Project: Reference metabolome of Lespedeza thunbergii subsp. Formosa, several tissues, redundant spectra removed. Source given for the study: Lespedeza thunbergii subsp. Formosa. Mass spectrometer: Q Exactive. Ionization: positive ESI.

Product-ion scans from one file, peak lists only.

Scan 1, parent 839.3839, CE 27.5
abundant [>20%]: 271.0600 | low abundance [<5%]: 71.0499 85.0290 153.0183

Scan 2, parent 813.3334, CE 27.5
abundant [>20%]: 263.1180 309.1234 337.1180 397.1551 455.1603 483.1555 515.1813 516.1889 522.2238 633.2552 656.2601 674.2708 | less abundant [5-20%]: 262.1096 275.1181 279.1129 289.0972 291.1129 295.1082 319.1082 321.1231 336.1099 338.1255 353.1122 355.1285 367.1350 381.1423 383.1391 395.1396 396.1454 425.1500 443.1605 457.1749 490.1975 494.1906 615.2448 672.2557

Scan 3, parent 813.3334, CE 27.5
abundant [>20%]: 263.1180 309.1234 337.1180 397.1551 455.1603 483.1555 515.1813 516.1889 522.2238 633.2552 656.2601 674.2708 | less abundant [5-20%]: 262.1096 275.1181 279.1129 289.0972 291.1129 295.1082 319.1082 321.1231 336.1099 338.1255 353.1122 355.1285 367.1350 381.1423 383.1391 395.1396 396.1454 425.1500 443.1605 457.1749 490.1975 494.1906 615.2448 672.2557

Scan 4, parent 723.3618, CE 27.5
abundant [>20%]: 241.1109 259.1216 285.1007 303.1113 495.2262 | less abundant [5-20%]: 56.9656 267.0899 | low abundance [<5%]: 223.0988 264.1273 282.1375 308.1166 326.1277 496.2293

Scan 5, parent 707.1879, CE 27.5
abundant [>20%]: 219.0712 231.0712 245.0506 321.1028 | less abundant [5-20%]: 119.0191 131.0190 133.0346 151.0451 155.0188 157.0345 159.0502 161.0294 171.0500 173.0294 175.0453 177.0558 183.0503 195.0711 197.0295 221.0503 233.0871 255.0713 273.0821 339.1139 497.1505 515.1609 671.1663 689.1765 707.1888 | low abundance [<5%]: 189.0609 201.0605 203.0399 211.0454 261.0819 513.1292 597.1660

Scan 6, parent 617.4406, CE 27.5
abundant [>20%]: 55.0550 67.0550 69.0706 79.0548 81.0705 91.0547 93.0703 95.0860 105.0701 107.0858 109.1014 119.0856 121.1013 123.1170 131.0856 133.1010 135.1170 145.1010 147.1168 159.1168 173.1324 599.4272 617.4376 | less abundant [5-20%]: 69.0341 70.0440 81.0340 83.0863 85.0289 137.1324 149.1324 161.1325 171.1168 175.1476 177.1632 187.1474 581.4224

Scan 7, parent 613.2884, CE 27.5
abundant [>20%]: 56.9656 98.9757 116.9861 131.0015 134.9964 149.0121 158.9965 177.0070 293.0542 317.1785 335.1894 358.2056 553.2684 | less abundant [5-20%]: 112.9913 128.9863 140.0019 143.0018 146.9964 161.0121 167.0230 172.0282 173.0121 191.0226 195.0166 199.0279 200.0231 203.0225 217.0386 219.0181 237.0280 275.0440 311.0649 316.0713 377.1998 497.2411 | low abundance [<5%]: 233.0327

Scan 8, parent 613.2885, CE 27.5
abundant [>20%]: 56.9656 98.9757 116.9862 131.0015 134.9964 149.0121 177.0069 293.0540 317.1786 335.1890 553.2681 | less abundant [5-20%]: 112.9908 146.9964 158.0124 158.9964 161.0123 167.0224 172.0278 191.0225 199.0275 200.0231 203.0225 219.0175 275.0430 311.0657 316.0699 334.0802 358.2043 377.1995 497.2401 | low abundance [<5%]: 84.9603 153.0070 173.0123 195.0173 217.0382 237.0283

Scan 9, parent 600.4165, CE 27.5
abundant [>20%]: 67.0547 81.0704 91.0549 93.0700 95.0860 105.0701 107.0856 133.0854 147.0801 197.1309 247.1663 328.8851 487.8350 600.4136

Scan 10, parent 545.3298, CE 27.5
abundant [>20%]: 545.3294 | low abundance [<5%]: 67.0549 69.0344 69.0707 70.0658 71.0500 79.0549 81.0707 85.0291 85.0654 93.0704 95.0498 95.0862 97.0286 98.9758 105.0704 107.0860 109.0652 109.1013 116.9866 119.0861 121.1020 133.1015 137.0600 145.1012 365.2652 367.2841 383.1495 383.2760 431.1948 515.3192

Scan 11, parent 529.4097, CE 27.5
abundant [>20%]: 55.0551 57.0344 57.0708 67.0550 69.0707 71.0863 79.0549 81.0706 83.0862 93.0704 95.0860 97.1017 107.0859 109.1015 121.1015 135.1169 363.3254 399.3468 437.3626 455.3732 529.4073 | less abundant [5-20%]: 75.0447 85.1017 91.0546 97.0653 105.0704 111.1171 119.0860 123.1171 125.0965 137.1323 149.1325 163.1487 335.3310 345.3154 511.3998

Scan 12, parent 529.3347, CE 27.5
abundant [>20%]: 529.3344 | low abundance [<5%]: 67.0550 69.0343 69.0709 79.0547 81.0341 81.0705 85.0290 93.0705 95.0861 97.0291 105.0702 107.0858 109.1013 119.0859 123.0439 127.0392

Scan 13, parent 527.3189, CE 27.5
abundant [>20%]: 527.3186 | low abundance [<5%]: 55.0551 67.0548 69.0342 69.0706 79.0547 81.0341 81.0704 83.0860 85.0288 91.0549 93.0703 95.0859 97.0290 105.0701 107.0497 107.0859 109.0652 109.1015 116.9863 119.0858 123.0444 123.1165 127.0390 133.1013 137.0597 147.1167 151.0383 157.1015 271.0605 289.0521 365.2631 483.2570

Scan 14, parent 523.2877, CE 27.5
abundant [>20%]: 523.2878 | low abundance [<5%]: 81.0705 91.9197 95.0860 107.0855 111.0192 169.1003 177.1647 193.0507 200.0784 287.1860

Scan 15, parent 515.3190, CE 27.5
abundant [>20%]: 515.3187 | low abundance [<5%]: 67.0550 81.0704 91.0546 95.0861 121.1014 203.0530 259.0791

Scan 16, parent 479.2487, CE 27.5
abundant [>20%]: 251.1127 269.1233 287.1339 479.2488 | less abundant [5-20%]: 173.0661 187.0819 213.0969 215.1127 225.1334 239.1128 243.1440 292.1394 461.2379 | low abundance [<5%]: 77.0090 95.0194 141.0394 155.0548 159.0503 161.0658 169.0711 169.1072 195.0863 197.1023 201.0604 205.0555 219.0700 221.1024 223.1178 231.1078 233.1014 257.1237 261.1552 270.1248 274.1287 310.1503 435.2602

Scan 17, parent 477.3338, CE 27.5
abundant [>20%]: 477.3340 | low abundance [<5%]: 95.0860 447.2853

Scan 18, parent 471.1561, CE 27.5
abundant [>20%]: 321.1030 | less abundant [5-20%]: 119.0192 133.0347 157.0346 159.0502 161.0296 173.0297 175.0452 177.0608 219.0714 221.0507 231.0714 245.0507 255.0715 277.0805 295.0874 337.1005 339.1141 453.1460 | low abundance [<5%]: 103.0245 131.0018 131.0190 145.0346 147.0502 155.0188 171.0501 175.0272 183.0502 185.0293 195.0709 197.0299 201.0611 203.0405 233.0870 247.0671 273.0817

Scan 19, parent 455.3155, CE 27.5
abundant [>20%]: 381.3152 427.3207 455.3132 | less abundant [5-20%]: 67.0549 69.0707 81.0705 95.0860 105.0703 107.0859 109.1016 119.0859 121.1015 123.1172 133.1013 135.0806 135.1169 145.1012 159.1170 161.0964 175.1119 187.1118 201.1271 243.1744 311.2360 325.2526 339.2684 340.2758 353.2834 409.3090 | low abundance [<5%]: 83.0862 93.0705 147.1171 149.1326 157.1013 173.0963 428.3244

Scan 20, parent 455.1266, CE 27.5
abundant [>20%]: 231.0714 321.1030 455.1220 | less abundant [5-20%]: 133.0346 159.0502 161.0296 173.0297 175.0454 219.0714 221.0506 237.0278 245.0507 255.0711 273.0817 322.1060 339.1151 | low abundance [<5%]: 69.0343 73.0292 85.0290 98.9759 119.0193 131.0188 143.0189 145.0345 147.0504 151.0450 155.0188 157.0344 171.0500 177.0607 183.0504 195.0710 197.0293 233.0872 261.0831 305.1083

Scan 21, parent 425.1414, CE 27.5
abundant [>20%]: 425.1415 | low abundance [<5%]: 69.6639 91.0546 293.0997

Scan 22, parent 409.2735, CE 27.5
abundant [>20%]: 55.0550 67.0550 69.0706 79.0547 81.0705 91.0548 93.0704 95.0496 95.0861 105.0703 107.0858 109.1018 119.0858 121.1014 123.1167 131.0861 133.1013 137.1325 145.1013 147.1167 151.0753 165.0912 175.1122 221.1533 231.2101 409.2713 | less abundant [5-20%]: 83.0862 109.0650 123.0805 135.1169 143.0854 149.0959 149.1324 157.1011 159.1168 161.1326

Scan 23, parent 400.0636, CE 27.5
abundant [>20%]: 305.0266 323.0371 324.0205 359.0369 377.0477 400.0630 | less abundant [5-20%]: 56.9656 190.0026 238.9923 263.9876 280.0316 298.0410 306.0094 335.0367 | low abundance [<5%]: 69.9026 81.0704 93.0704 95.0858 253.0201 278.0168 287.0146 296.0251 317.0266 328.0415 336.0085 346.0527 347.0380 378.0506 395.0577

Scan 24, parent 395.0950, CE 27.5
abundant [>20%]: 155.0188 161.0295 173.0296 233.0506 275.0609 395.0946 | less abundant [5-20%]: 119.0191 131.0190 143.0188 174.0311 215.0401 276.0627 293.0715 335.0813 | low abundance [<5%]: 101.0088 149.0295 156.0205 157.0346 175.0450 185.0295 191.0406 196.0451 197.0295 203.0403 216.0415 234.0514 237.0280 269.0540

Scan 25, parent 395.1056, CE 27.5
abundant [>20%]: 155.0188 161.0294 173.0295 233.0504 275.0610 293.0713 | less abundant [5-20%]: 56.9655 98.9758 116.9862 119.0191 131.0190 143.0188 157.0347 175.0448 185.0291 196.0452 215.0397 237.0276 335.0823 | low abundance [<5%]: 73.0292 85.0288 101.0089 133.0348 134.9967 137.0294 145.0345 146.9963 149.0293 174.0310 184.0459 187.0448 191.0399 197.0300 203.0389 276.0632 316.0876

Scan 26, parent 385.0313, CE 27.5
abundant [>20%]: 98.9758 116.9861 134.9965 219.0199 261.0303 277.0086 279.0060 | less abundant [5-20%]: 119.0191 153.0069 177.0094 243.0195 258.9980 260.9967 262.0313 278.0098 282.9998 284.0459 301.0102 303.0086 385.0329 | low abundance [<5%]: 56.9656 137.0295 217.0409 220.0209 234.9992 259.9998 263.0291 284.9977 300.0247 302.0124 304.0098 305.0079 343.0203 356.9669 359.9646 380.9676

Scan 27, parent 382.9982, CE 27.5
abundant [>20%]: 98.9758 116.9862 134.9966 258.9977 277.0083 | less abundant [5-20%]: 56.9656 153.0070 261.0309 278.0102 284.9979 300.0247 301.0097 302.0112 303.0087 | low abundance [<5%]: 119.0189 158.0125 177.0091 219.0198 234.9982 240.9860 256.9667 259.9984 260.9989 262.0317 274.9765 279.0089 282.0142 282.9985 284.0015 317.9847 321.0190 359.9989

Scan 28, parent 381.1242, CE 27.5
abundant [>20%]: 219.0715 231.0714 245.0506 321.1049 339.0930 | less abundant [5-20%]: 56.9656 98.9758 116.9861 119.0190 131.0015 133.0346 147.0328 155.0185 158.9964 159.0502 171.0508 173.0296 177.0074 177.0434 183.0502 195.0537 197.0296 201.0432 219.0181 219.0530 221.0504 237.0280 255.0712 273.0825 | low abundance [<5%]: 131.0184 149.0120 159.0325 161.0296 175.0451 195.0716 233.0869

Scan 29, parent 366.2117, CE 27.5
abundant [>20%]: 283.0599 | less abundant [5-20%]: 165.0183 169.1223 183.0288 187.1328 | low abundance [<5%]: 81.0706 85.0654 93.0704 109.1015 111.0808 121.0286 133.1013 141.0182 151.1117 271.0597 349.0699

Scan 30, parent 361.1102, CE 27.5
abundant [>20%]: 361.1102 | low abundance [<5%]: 56.9655 84.0449 85.0288 97.0287 98.9758 116.9859 119.0190 136.0617 136.0755 142.0862 177.0075 198.0463 199.0577 199.1078 237.0284 245.0504

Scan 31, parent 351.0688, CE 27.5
abundant [>20%]: 351.0685 | low abundance [<5%]: 64.9376 154.9307 345.0271

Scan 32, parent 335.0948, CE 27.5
abundant [>20%]: 335.0947 | less abundant [5-20%]: 173.0296 | low abundance [<5%]: 73.0290 101.0088 119.0192 131.0191 137.0296 143.0186 145.0344 155.0188 157.0344 161.0294 185.0287 203.0531 215.0398 233.0507 245.0500 254.0560 263.0616 275.0603 293.0720

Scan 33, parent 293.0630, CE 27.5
abundant [>20%]: 293.0631 | less abundant [5-20%]: 161.0296 | low abundance [<5%]: 56.9657 71.9631 72.0177 73.0291 109.0282 153.1125 269.0537 273.0737

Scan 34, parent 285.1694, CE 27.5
abundant [>20%]: 57.0343 67.0550 79.0548 81.0705 91.0547 95.0860 105.0702 119.0856 121.1012 123.1169 147.1167 165.1275 285.1677 | less abundant [5-20%]: 55.0551 69.0706 71.0498 81.0341 83.0498 83.0861 85.0289 85.0653 93.0704 95.0498 97.0653 107.0857 109.0653 131.0852 133.1012 137.0598 157.1009 173.1328 175.1116 193.1224 211.1316 225.0919 253.0860

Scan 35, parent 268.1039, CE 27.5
abundant [>20%]: 136.0618 | less abundant [5-20%]: 268.1038

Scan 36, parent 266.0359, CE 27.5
abundant [>20%]: 219.0199 261.0305 | less abundant [5-20%]: 119.0191 177.0094 243.0194 | low abundance [<5%]: 137.0295 217.0414 262.0325

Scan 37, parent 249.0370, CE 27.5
abundant [>20%]: 56.9656 98.9758 116.9861 134.9965 161.0120 189.0071 207.0175 | less abundant [5-20%]: 57.0344 73.0291 100.9913 119.0017 119.0192 143.0016 153.0067 161.0291 165.0068 177.0077 179.0226 183.0178 185.0301 225.0284 245.0503 249.0351 | low abundance [<5%]: 61.0291 69.0341 84.9603 128.9862 131.0013 133.0346 145.0340 146.9961 149.0120 158.9961 173.0299 230.0335 231.1377

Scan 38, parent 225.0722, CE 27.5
abundant [>20%]: 119.0192 137.0296 142.0350 160.0455 179.0401 | less abundant [5-20%]: 56.9656 98.9759 101.0088 120.0197 161.0294 177.0095 187.9925 200.0011 211.0084 219.0198 | low abundance [<5%]: 116.9863 134.9969 143.0375 165.0509 176.9834 184.0459 191.0050 201.0064 202.0038 202.0558 220.0210

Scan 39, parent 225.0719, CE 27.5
abundant [>20%]: 119.0192 137.0296 142.0350 160.0455 179.0400 | less abundant [5-20%]: 101.0087 161.0294 177.0093 187.9929 200.0012 211.0086 219.0197 | low abundance [<5%]: 120.0206 124.0247 138.0303 143.0367 148.0962 165.0510 178.0106 179.0080 184.0452 190.9978 196.9980 201.0065 202.0037 202.0550 220.0203
